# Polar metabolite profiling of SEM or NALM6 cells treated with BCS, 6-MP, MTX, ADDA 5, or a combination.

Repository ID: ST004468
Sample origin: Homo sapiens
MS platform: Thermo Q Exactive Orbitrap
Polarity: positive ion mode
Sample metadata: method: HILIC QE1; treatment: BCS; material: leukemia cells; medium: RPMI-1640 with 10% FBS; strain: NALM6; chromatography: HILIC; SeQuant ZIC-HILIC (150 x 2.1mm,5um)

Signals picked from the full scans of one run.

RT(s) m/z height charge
217 818.928 1.3e5 -
217 212.164 1.2e5 -
219 184.071 7.1e5 -
219 155.045 5.6e5 -
219 303.070 3.3e5 -
219 290.122 2.4e5 -
219 414.043 1.9e5 -
219 190.071 1.8e5 -
219 246.097 1.4e5 -
220 139.050 7.6e5 -
220 237.086 3.2e5 -
220 234.085 3.1e5 -
220 813.974 2.6e5 -
220 164.143 2.3e5 -
220 339.026 2.2e5 -
220 200.164 1.8e5 -
220 191.066 1.7e5 -
220 123.099 1.7e5 -
220 358.124 1.6e5 -
220 312.126 1.6e5 -
220 270.242 1.5e5 -
220 604.056 1.5e5 -
220 374.362 1.4e5 -
220 354.151 1.4e5 -
220 180.076 1.3e5 -
222 217.081 5.9e5 -
222 281.098 5.6e5 -
222 199.071 4.5e5 -
222 86.060 3.9e5 -
222 229.154 3.2e5 -
222 178.159 2.5e5 -
222 251.102 2.2e5 -
222 594.029 1.8e5 -
222 282.132 1.8e5 -
222 273.107 1.7e5 -
222 332.097 1.6e5 -
222 173.055 1.6e5 -
222 150.026 1.4e5 -
222 538.194 1.3e5 -
222 167.045 1.3e5 -
222 736.574 1.2e5 -
222 766.537 1.0e5 -
223 243.061 6.2e5 -
223 287.123 5.0e5 -
223 313.117 1.6e5 -
225 119.035 2.5e5 -
225 418.007 1.5e5 -
225 203.054 1.4e5 -
225 227.066 1.3e5 -
225 144.079 1.2e5 -
225 397.201 1.0e5 -
227 137.058 6.1e5 -
227 144.080 1.7e5 -
227 210.133 1.5e5 -
227 345.129 1.3e5 -
228 287.087 5.4e5 -
228 241.081 4.7e5 -
228 244.081 4.4e5 -
228 286.091 4.4e5 -
228 319.020 4.3e5 -
228 146.081 3.7e5 -
228 149.059 3.1e5 -
228 176.091 2.3e5 -
228 152.107 2.1e5 -
228 226.070 2.0e5 -
228 158.089 1.7e5 -
228 228.232 1.6e5 -
228 272.076 1.5e5 -
228 354.336 1.4e5 -
228 164.081 1.3e5 -
228 169.068 1.3e5 -
228 156.084 1.2e5 -
228 158.081 1.1e5 -
228 395.151 9.1e4 -
228 313.143 9.1e4 -
230 130.050 8.5e5 -
230 414.028 2.5e5 -
230 146.044 2.1e5 -
230 146.117 1.9e5 -
230 136.066 1.9e5 -
230 315.174 1.5e5 -
230 258.060 1.5e5 -
230 90.547 1.3e5 -
230 396.162 1.3e5 -
230 187.107 1.1e5 -
230 275.087 1.1e5 -
231 128.101 8.4e5 -
231 111.081 7.7e5 -
231 103.054 4.3e5 -
231 89.997 3.5e5 -
231 187.071 3.3e5 -
231 89.995 2.6e5 -
231 140.079 2.0e5 -
231 869.943 1.5e5 -
231 521.196 1.4e5 -
231 348.064 1.3e5 -
231 271.114 1.3e5 -
231 103.500 1.2e5 -
231 166.093 1.2e5 -
231 221.091 1.2e5 -
231 120.085 1.1e5 -
231 90.108 1.1e5 -
231 415.172 1.1e5 -
231 387.103 1.1e5 -
231 370.999 9.1e4 -
233 413.982 6.0e5 -
233 118.065 6.0e5 -
233 259.092 2.9e5 -
233 127.039 2.2e5 -
233 199.116 1.7e5 -
233 427.166 1.6e5 -
233 135.055 1.2e5 -
233 431.075 1.2e5 -
233 200.055 1.2e5 -
233 372.038 9.0e4 -
233 184.108 8.8e4 -
234 162.055 8.0e5 -
234 112.039 5.3e5 -
234 176.105 1.6e5 -
234 113.107 1.1e5 -
234 171.102 9.8e4 -
238 212.102 1.5e5 -
238 442.036 1.2e5 -
239 150.026 1.4e5 -
239 215.138 9.7e4 -
239 327.007 9.3e4 -
241 138.066 6.9e5 -
241 101.071 6.9e5 -
241 165.065 5.7e5 -
241 155.092 5.3e5 -
241 227.048 4.9e5 -
241 156.076 4.4e5 -
241 273.119 2.6e5 -
241 181.108 1.8e5 -
241 131.085 1.5e5 -
241 152.082 1.5e5 -
241 238.082 1.5e5 -
241 138.102 1.4e5 -
241 91.724 6.9e4 -
242 74.060 7.1e5 -
242 99.055 7.0e5 -
242 149.082 6.3e5 -
242 124.077 4.8e5 -
242 166.050 3.8e5 -
242 253.116 1.7e5 -
242 135.080 1.3e5 -
242 459.974 1.1e5 -
242 100.039 8.9e4 -
244 254.124 8.2e5 -
244 271.038 3.9e5 -
244 291.118 3.1e5 -
244 380.964 1.6e5 -
246 124.096 5.3e5 -
246 185.055 2.7e5 -
246 270.315 1.3e5 -
247 108.044 1.6e5 -
249 124.051 6.1e5 -
249 124.094 6.1e5 -
249 225.069 6.0e5 -
249 227.048 5.9e5 -
249 284.069 5.0e5 -
249 612.999 2.8e5 -
249 211.053 2.6e5 -
249 294.054 2.5e5 -
249 380.984 2.3e5 -
249 124.072 1.6e5 -
249 282.054 1.5e5 -
249 257.022 9.2e4 -
249 407.000 9.1e4 -
250 126.066 2.3e5 -
250 181.990 1.8e5 -
250 628.993 1.4e5 -
250 150.102 1.2e5 -
250 196.079 1.1e5 -
250 124.104 1.1e5 -
250 346.979 1.1e5 -
250 298.049 9.7e4 -
252 209.055 1.2e5 -
252 94.045 8.0e4 -
252 213.159 7.9e4 -
254 101.071 5.1e5 -
254 377.984 2.9e5 -
254 257.039 2.7e5 -
254 581.009 2.2e5 -
254 424.026 2.2e5 -
254 349.978 1.6e5 -
254 367.059 1.5e5 -
254 158.064 1.2e5 -
254 189.087 1.1e5 -
254 266.059 1.1e5 -
254 362.973 1.0e5 -
254 569.009 9.7e4 -
254 479.032 8.1e4 -
254 142.097 8.1e4 -
254 158.081 7.1e4 -
255 158.044 2.2e5 -
255 398.011 1.0e5 -
257 330.081 1.1e5 -
257 139.086 9.9e4 -
257 316.102 9.7e4 -
